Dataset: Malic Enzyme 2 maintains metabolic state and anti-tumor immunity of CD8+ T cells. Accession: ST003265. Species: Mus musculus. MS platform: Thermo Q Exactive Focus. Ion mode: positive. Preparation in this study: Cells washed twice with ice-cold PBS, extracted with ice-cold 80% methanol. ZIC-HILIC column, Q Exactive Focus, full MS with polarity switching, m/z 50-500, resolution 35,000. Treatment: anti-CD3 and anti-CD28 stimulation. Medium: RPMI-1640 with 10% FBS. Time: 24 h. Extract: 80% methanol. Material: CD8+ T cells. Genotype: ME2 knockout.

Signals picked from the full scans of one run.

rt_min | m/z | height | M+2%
22.96 | 223.064 | 1.2e5 | -
22.98 | 281.048 | 1.7e6 | -
22.98 | 161.029 | 1.4e5 | -
23.02 | 217.107 | 4.8e5 | -
23.02 | 464.143 | 1.2e5 | -
23.04 | 304.248 | 4.0e5 | -
23.04 | 316.979 | 3.7e5 | -
23.10 | 223.096 | 1.3e5 | -
23.13 | 217.107 | 4.8e5 | -
23.21 | 289.199 | 1.2e5 | -
23.27 | 98.071 | 6.1e5 | -
23.27 | 73.076 | 2.5e5 | -
23.27 | 161.029 | 1.3e5 | -
23.30 | 119.086 | 2.1e6 | -
23.30 | 114.091 | 1.5e6 | -
23.47 | 119.086 | 2.0e6 | -
23.47 | 88.076 | 1.5e6 | -
23.47 | 161.029 | 1.2e5 | -
23.47 | 155.107 | 1.2e5 | -
23.53 | 119.086 | 2.1e6 | -
23.54 | 164.042 | 5.6e5 | -
23.54 | 217.107 | 4.6e5 | -
23.56 | 167.107 | 1.2e5 | -
23.57 | 179.070 | 2.4e5 | -
23.59 | 119.086 | 2.1e6 | -
23.62 | 217.107 | 4.2e5 | -
23.66 | 176.998 | 1.8e5 | -
23.68 | 120.089 | 2.6e5 | -
23.68 | 161.029 | 1.2e5 | -
23.71 | 88.076 | 1.4e6 | -
23.72 | 217.107 | 4.5e5 | -
23.83 | 161.029 | 1.2e5 | -
23.88 | 88.076 | 1.4e6 | -
23.88 | 217.107 | 4.4e5 | -
23.88 | 73.076 | 1.6e5 | -
23.89 | 445.120 | 3.7e5 | -
23.97 | 217.107 | 4.5e5 | -
24.14 | 217.107 | 4.4e5 | -
24.18 | 217.107 | 4.0e5 | -
24.18 | 161.029 | 1.2e5 | -
24.21 | 73.076 | 2.9e5 | -
24.21 | 429.089 | 1.3e5 | -
24.27 | 217.107 | 4.2e5 | -
24.44 | 116.107 | 1.3e5 | -
24.52 | 161.029 | 1.2e5 | -
24.58 | 217.107 | 4.7e5 | -
24.62 | 107.070 | 2.2e5 | -
24.65 | 164.995 | 2.0e5 | -
24.68 | 217.107 | 4.3e5 | -
24.71 | 73.076 | 3.2e5 | -
24.81 | 359.025 | 2.0e5 | -
24.84 | 195.065 | 4.4e5 | -
24.84 | 242.973 | 1.7e5 | -
24.85 | 136.076 | 1.4e5 | -
24.87 | 217.107 | 4.2e5 | -
24.87 | 240.998 | 3.7e5 | -
24.87 | 136.112 | 2.0e5 | -
24.88 | 240.001 | 5.3e5 | -
24.94 | 183.102 | 1.5e5 | -
24.96 | 159.113 | 1.3e5 | -
24.97 | 107.967 | 2.1e5 | -
24.97 | 88.022 | 1.5e5 | -
24.97 | 99.044 | 1.4e5 | -
24.97 | 141.091 | 1.2e5 | -
24.99 | 119.086 | 2.4e6 | -
24.99 | 89.071 | 8.6e5 | -
24.99 | 91.054 | 4.9e5 | -
24.99 | 151.096 | 4.8e5 | -
24.99 | 79.021 | 3.6e5 | -
24.99 | 123.055 | 3.4e5 | -
24.99 | 95.049 | 2.3e5 | -
24.99 | 101.060 | 2.0e5 | -
24.99 | 95.085 | 1.8e5 | -
24.99 | 115.095 | 1.3e5 | -
24.99 | 115.039 | 1.2e5 | -
25.00 | 214.090 | 1.6e6 | -
25.00 | 143.014 | 5.7e5 | -
25.00 | 162.024 | 4.2e5 | -
25.00 | 111.117 | 3.5e5 | -
25.00 | 299.058 | 1.9e5 | -
25.00 | 72.044 | 1.9e5 | -
25.00 | 156.077 | 1.7e5 | -
25.00 | 200.201 | 1.4e5 | -
25.02 | 74.060 | 7.3e5 | -
25.02 | 119.082 | 3.2e5 | -
25.02 | 87.092 | 2.3e5 | -
25.02 | 317.942 | 1.4e5 | -
25.03 | 208.991 | 8.2e5 | -
25.03 | 85.076 | 6.5e5 | -
25.03 | 73.076 | 4.7e5 | -
25.03 | 166.086 | 4.7e5 | -
25.03 | 274.051 | 4.5e5 | -
25.03 | 75.055 | 3.9e5 | -
25.03 | 287.222 | 3.7e5 | -
25.03 | 101.071 | 3.6e5 | -
25.03 | 120.081 | 2.9e5 | -
25.03 | 84.044 | 2.2e5 | -
25.03 | 161.060 | 2.1e5 | -
25.03 | 145.097 | 1.9e5 | -
25.03 | 73.028 | 1.6e5 | -
25.03 | 283.008 | 1.4e5 | -
25.03 | 240.961 | 1.4e5 | -
25.05 | 132.102 | 7.3e5 | -
25.05 | 96.995 | 6.8e5 | -
25.05 | 288.196 | 6.0e5 | -
25.05 | 102.091 | 5.4e5 | -
25.05 | 86.096 | 4.9e5 | -
25.05 | 86.060 | 4.8e5 | -
25.05 | 313.983 | 4.7e5 | -
25.05 | 318.938 | 4.3e5 | -
25.05 | 121.031 | 3.9e5 | -
25.05 | 168.998 | 3.2e5 | -
25.05 | 178.950 | 2.4e5 | -
25.05 | 396.916 | 2.1e5 | -
25.05 | 90.055 | 2.1e5 | -
25.05 | 179.092 | 2.0e5 | -
25.05 | 158.027 | 1.9e5 | -
25.05 | 103.086 | 1.9e5 | -
25.05 | 102.055 | 1.6e5 | -
25.05 | 81.070 | 1.6e5 | -
25.05 | 173.081 | 1.5e5 | -
25.05 | 269.976 | 1.5e5 | -
25.05 | 138.058 | 1.3e5 | -
25.05 | 276.928 | 1.3e5 | -
25.05 | 99.055 | 1.2e5 | -
25.06 | 120.011 | 1.1e6 | -
25.06 | 196.954 | 6.8e5 | -
25.06 | 174.972 | 5.7e5 | -
25.06 | 352.909 | 2.7e5 | -
25.06 | 78.985 | 2.4e5 | -
25.06 | 273.925 | 1.7e5 | -
25.06 | 192.014 | 1.6e5 | -
25.06 | 278.946 | 1.4e5 | -
25.06 | 312.987 | 1.4e5 | -
25.06 | 391.960 | 1.4e5 | -
25.08 | 98.071 | 2.1e6 | -
25.08 | 274.932 | 1.2e6 | -
25.08 | 72.068 | 3.1e5 | -
25.08 | 199.009 | 2.9e5 | -
25.08 | 100.063 | 2.8e5 | -
25.08 | 408.179 | 1.7e5 | -
25.08 | 87.055 | 1.6e5 | -
25.08 | 302.982 | 1.4e5 | -
25.08 | 474.893 | 1.2e5 | -
25.09 | 342.975 | 2.1e5 | -
25.09 | 275.931 | 1.8e5 | -
25.09 | 172.097 | 1.2e5 | -
25.11 | 114.091 | 1.8e6 | -
25.11 | 199.169 | 5.5e5 | -
25.11 | 189.058 | 4.0e5 | -
25.11 | 165.021 | 3.3e5 | -
25.11 | 360.985 | 2.8e5 | -
25.11 | 191.073 | 2.7e5 | -
25.11 | 501.199 | 1.4e5 | -
25.13 | 219.047 | 1.9e6 | 5
25.13 | 236.074 | 8.4e5 | -
25.13 | 241.029 | 1.3e5 | -
25.14 | 185.081 | 1.3e5 | -
25.16 | 217.107 | 4.7e5 | -
25.16 | 327.008 | 2.4e5 | -
25.16 | 360.128 | 1.2e5 | -
25.17 | 228.232 | 2.2e5 | -
25.19 | 301.285 | 2.1e6 | -
25.19 | 274.274 | 1.8e6 | -
25.19 | 205.086 | 9.9e5 | -
25.19 | 268.263 | 5.4e5 | -
25.19 | 330.319 | 4.2e5 | -
25.19 | 318.300 | 4.0e5 | -
25.19 | 288.290 | 2.0e5 | -
25.20 | 256.263 | 4.6e5 | -
25.20 | 150.027 | 3.5e5 | -
25.20 | 85.051 | 1.9e5 | -
25.22 | 282.279 | 2.5e6 | -
25.22 | 305.264 | 1.7e5 | -
25.23 | 284.295 | 3.5e5 | -
25.23 | 346.946 | 1.8e5 | -
25.23 | 432.179 | 1.3e5 | -
25.23 | 302.245 | 1.2e5 | -
25.25 | 368.259 | 6.6e5 | -
25.25 | 240.232 | 6.3e5 | -
25.25 | 346.277 | 5.4e5 | -
25.25 | 280.162 | 5.2e5 | -
25.25 | 280.263 | 4.7e5 | -
25.25 | 304.230 | 4.1e5 | -
25.25 | 381.297 | 3.1e5 | -
25.25 | 970.815 | 2.6e5 | -
25.25 | 330.336 | 2.2e5 | -
25.25 | 149.060 | 1.4e5 | -
25.26 | 329.316 | 2.0e6 | -
25.26 | 336.326 | 4.2e5 | -
25.26 | 246.243 | 4.0e5 | -
25.26 | 675.676 | 3.2e5 | -
25.26 | 310.310 | 3.1e5 | -
25.26 | 321.315 | 3.0e5 | -
25.26 | 906.999 | 2.3e5 | -
25.26 | 376.318 | 1.6e5 | -
25.26 | 181.170 | 1.3e5 | -
25.26 | 153.091 | 1.2e5 | -
25.26 | 191.143 | 1.2e5 | -
25.28 | 413.266 | 5.8e5 | -
